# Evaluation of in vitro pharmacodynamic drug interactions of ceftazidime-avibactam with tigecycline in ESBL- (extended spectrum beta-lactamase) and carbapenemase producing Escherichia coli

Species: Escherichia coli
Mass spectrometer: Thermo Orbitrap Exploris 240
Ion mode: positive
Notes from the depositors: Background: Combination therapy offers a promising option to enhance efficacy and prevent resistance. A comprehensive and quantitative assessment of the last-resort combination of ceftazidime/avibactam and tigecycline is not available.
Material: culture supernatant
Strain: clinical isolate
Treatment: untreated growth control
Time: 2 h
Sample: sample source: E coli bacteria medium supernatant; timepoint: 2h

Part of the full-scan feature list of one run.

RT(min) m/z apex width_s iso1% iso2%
8.74 237.0901 3.7e6 7 8 5
8.74 120.0653 1.1e6 25 - -
8.74 445.2289 7.3e5 14 - -
8.74 447.2445 6.4e5 6 26 -
8.76 72.0806 6.1e6 8 6 -
8.76 270.1577 2.1e6 10 - -
8.77 166.0860 6.4e6 12 - -
8.77 269.1679 1.0e6 12 - -
8.77 391.2372 5.5e5 10 24 -
8.77 227.6547 5.0e5 18 - -
8.79 90.0548 4.7e6 4 - -
8.79 364.1612 1.7e6 10 20 -
8.81 336.1914 1.2e6 11 17 -
8.81 268.1265 1.0e6 6 17 -
8.81 86.0599 1.0e6 8 - -
8.81 276.1372 9.7e5 11 - -
8.81 282.1421 8.6e5 6 - -
8.81 346.1968 8.1e5 9 26 -
8.81 246.1444 7.2e5 9 - -
8.81 145.0969 7.0e5 7 - -
8.82 260.1602 2.7e6 7 13 -
8.82 366.1630 2.4e6 6 16 -
8.82 424.2073 8.2e5 6 19 -
8.84 269.1105 1.6e6 6 12 -
8.84 415.1618 1.3e6 8 15 -
8.84 216.1340 7.2e5 7 - -
8.85 393.1800 2.5e6 6 17 -
8.85 197.0894 1.1e6 7 - -
8.85 285.1666 9.6e5 7 16 -
8.85 431.2495 7.8e5 7 20 -
8.85 233.1494 5.3e5 32 - -
8.85 651.3561 5.3e5 19 29 -
8.85 112.0755 4.9e5 6 - -
8.87 289.1866 8.3e5 12 20 -
8.87 558.2875 5.9e5 7 - -
8.87 245.1375 5.8e5 7 - -
8.88 227.0999 1.5e6 8 10 -
8.88 159.1126 1.1e6 7 - -
8.88 339.1659 1.1e6 17 21 -
8.88 272.1602 1.0e6 6 - -
8.88 541.3450 6.9e5 6 21 -
8.88 410.1918 6.7e5 13 - -
8.88 104.0527 5.6e5 34 - -
8.88 281.1127 5.3e5 11 - -
8.88 553.8007 4.8e5 10 45 -
8.90 166.0860 6.1e6 7 - -
8.90 72.0806 4.5e6 6 - -
8.90 299.1000 6.8e5 9 - -
8.91 488.2860 2.1e6 16 28 -
8.91 317.1815 7.2e5 8 - -
8.93 521.2810 2.8e6 6 - -
8.93 253.1180 2.7e6 14 12 -
8.93 543.2630 1.6e6 5 14 -
8.93 148.0602 1.2e6 7 - -
8.93 592.3177 7.5e5 5 - -
8.93 262.1411 5.9e5 5 - -
8.93 329.1816 5.5e5 9 - -
8.93 94.0619 4.8e5 8 - -
8.94 332.1812 1.9e6 7 18 -
8.94 354.1631 1.1e6 6 - -
8.94 305.1079 6.3e5 17 - -
8.94 565.2447 5.7e5 4 - -
8.96 559.3802 2.0e6 10 33 -
8.96 176.0915 1.3e6 6 - -
8.96 360.2618 6.0e5 17 - -
8.96 216.1421 5.4e5 47 - -
8.97 261.0901 8.9e5 9 - -
8.97 291.0972 7.8e5 9 - -
8.97 426.2452 6.4e5 18 - -
8.97 250.1443 6.3e5 8 - -
8.97 590.3689 5.6e5 4 - -
8.99 373.2804 1.3e6 16 - -
8.99 228.4166 1.2e6 11 - -
8.99 519.2290 1.0e6 5 - -
8.99 302.1820 5.4e5 7 - -
8.99 403.2287 5.2e5 8 - -
9.01 443.2242 1.2e6 11 20 -
9.01 465.2064 8.9e5 6 - -
9.01 348.1761 8.5e5 10 - -
9.01 541.2107 5.4e5 4 - -
9.02 123.0778 4.8e6 11 - -
9.02 86.0599 1.2e6 11 - -
9.02 228.4184 1.1e6 10 - -
9.02 144.0629 6.5e5 8 - -
9.02 69.0333 6.1e5 7 - -
9.02 228.1704 4.9e5 54 - -
9.04 489.2548 4.5e6 6 26 -
9.04 122.0851 4.3e6 9 - -
9.04 122.0623 4.1e6 4 - -
9.04 122.0860 3.0e6 9 - -
9.04 122.1003 1.7e6 5 - -
9.04 122.0885 1.4e6 8 - -
9.04 87.0439 1.4e6 9 - -
9.04 122.0910 1.3e6 7 - -
9.04 511.2367 1.2e6 6 - -
9.04 334.1393 1.2e6 9 - -
9.04 333.3341 4.9e5 15 - -
9.05 251.1406 2.6e6 14 14 -
9.05 575.3022 8.9e5 7 - -
9.05 421.2554 8.4e5 10 30 -
9.05 717.5217 6.7e5 6 - -
9.05 596.3026 6.0e5 12 - -
9.05 539.2816 5.9e5 9 - -
9.07 344.1811 6.5e6 6 15 -
9.07 337.1477 2.5e6 6 14 -
9.07 244.1290 1.2e6 7 - -
9.07 304.2994 9.2e5 82 - -
9.07 505.2318 9.0e5 17 - -
9.07 531.2763 5.9e5 6 - -
9.07 442.2287 5.8e5 9 - -
9.07 397.2206 5.7e5 5 - -
9.08 308.1237 1.7e6 8 - -
9.08 384.1735 1.3e6 16 - -
9.08 332.3307 1.3e6 112 - -
9.10 70.0650 5.6e6 14 - -
9.10 129.0655 3.6e6 8 - -
9.10 122.1165 1.1e6 8 - -
9.10 287.1031 8.5e5 9 - -
9.10 410.2027 5.1e5 5 - -
9.11 120.0653 3.0e6 33 - -
9.11 74.0599 2.2e6 16 - -
9.11 301.1501 1.5e6 9 23 -
9.11 124.0787 9.7e5 6 - -
9.11 363.1951 9.4e5 14 - -
9.14 473.2348 8.7e5 15 - -
9.14 189.0868 5.7e5 16 - -
9.16 424.2073 2.0e6 6 23 -
9.16 359.1920 1.0e6 11 18 -
9.16 148.0773 6.0e5 26 - -
9.18 72.0806 4.1e6 7 - -
9.18 217.1291 1.6e6 8 - -
9.18 283.1395 9.9e5 10 17 -
9.18 98.0599 5.0e5 9 - -
9.19 362.1917 6.2e6 14 - -
9.19 521.2810 3.3e6 6 27 -
9.19 134.0809 1.7e6 8 - -
9.19 368.2287 1.6e6 14 20 -
9.19 148.0602 1.1e6 6 - -
9.19 176.1027 1.0e6 12 - -
9.19 622.3281 9.2e5 6 31 -
9.19 262.1409 8.7e5 5 - -
9.19 414.1977 8.2e5 9 - -
9.19 306.1655 8.1e5 6 - -
9.19 543.2631 8.1e5 5 - -
9.19 367.1585 7.0e5 7 - -
9.21 345.1765 1.9e6 9 - -
9.21 243.1336 7.8e5 8 - -
9.24 166.0860 6.1e6 5 - -
9.24 90.0548 5.9e6 8 - -
9.24 357.1764 3.5e6 9 21 -
9.24 475.2392 3.0e6 7 18 -
9.24 322.1426 1.6e6 8 17 -
9.25 589.3656 2.1e6 10 27 7
9.25 284.1319 5.2e5 7 - -
9.27 120.0806 2.0e6 29 12 -
9.27 334.1393 1.5e6 7 20 -
9.27 271.1510 6.1e5 7 - -
9.27 474.2551 5.1e5 8 - -
9.28 502.3339 4.0e6 9 24 4
9.28 403.1753 2.3e6 6 16 -
9.28 239.1023 1.5e6 6 14 -
9.28 345.1875 8.2e5 7 23 30
9.28 455.2243 6.0e5 10 21 -
9.30 146.0809 5.2e5 16 - -
9.32 72.0806 4.1e6 5 - -
9.32 460.3123 1.2e6 14 - -
9.32 398.2393 6.9e5 17 - -
9.33 118.0861 5.4e6 42 - -
9.33 332.1812 1.6e6 6 16 -
9.33 383.2032 7.7e5 11 23 -
9.36 388.1508 2.1e6 8 16 -
9.36 318.1654 1.4e6 13 20 -
9.36 581.2950 6.1e5 6 49 -
9.38 182.0921 4.1e6 11 9 -
9.38 199.1074 2.1e6 9 10 -
9.38 444.3174 1.5e6 10 19 -
9.38 487.2503 1.0e6 10 19 -
9.38 724.3722 6.9e5 8 30 14
9.39 72.0806 4.3e6 6 - -
9.39 150.0581 3.5e6 50 - -
9.39 482.2349 6.7e5 6 - -
9.39 685.3504 5.0e5 10 51 -
9.41 166.0860 5.9e6 9 - -
9.41 289.0902 9.7e5 8 13 -
9.42 249.0979 1.3e6 9 15 -
9.42 408.1850 5.8e5 6 - -
9.42 198.1234 5.4e5 15 - -
9.42 188.0349 5.0e5 8 - -
9.44 265.1292 2.2e6 9 13 -
9.44 386.2030 1.4e6 9 23 -
9.44 303.1447 1.0e6 9 - -
9.44 287.1477 8.6e5 6 - -
9.44 149.0265 7.8e5 7 - -
9.44 456.3174 7.4e5 13 29 -
9.44 74.0235 5.4e5 9 - -
9.44 75.0261 5.1e5 7 - -
9.45 393.2492 3.0e6 9 23 -
9.45 467.2605 8.2e5 9 22 -
9.45 476.2822 5.3e5 9 22 -
9.47 90.0548 3.7e6 6 - -
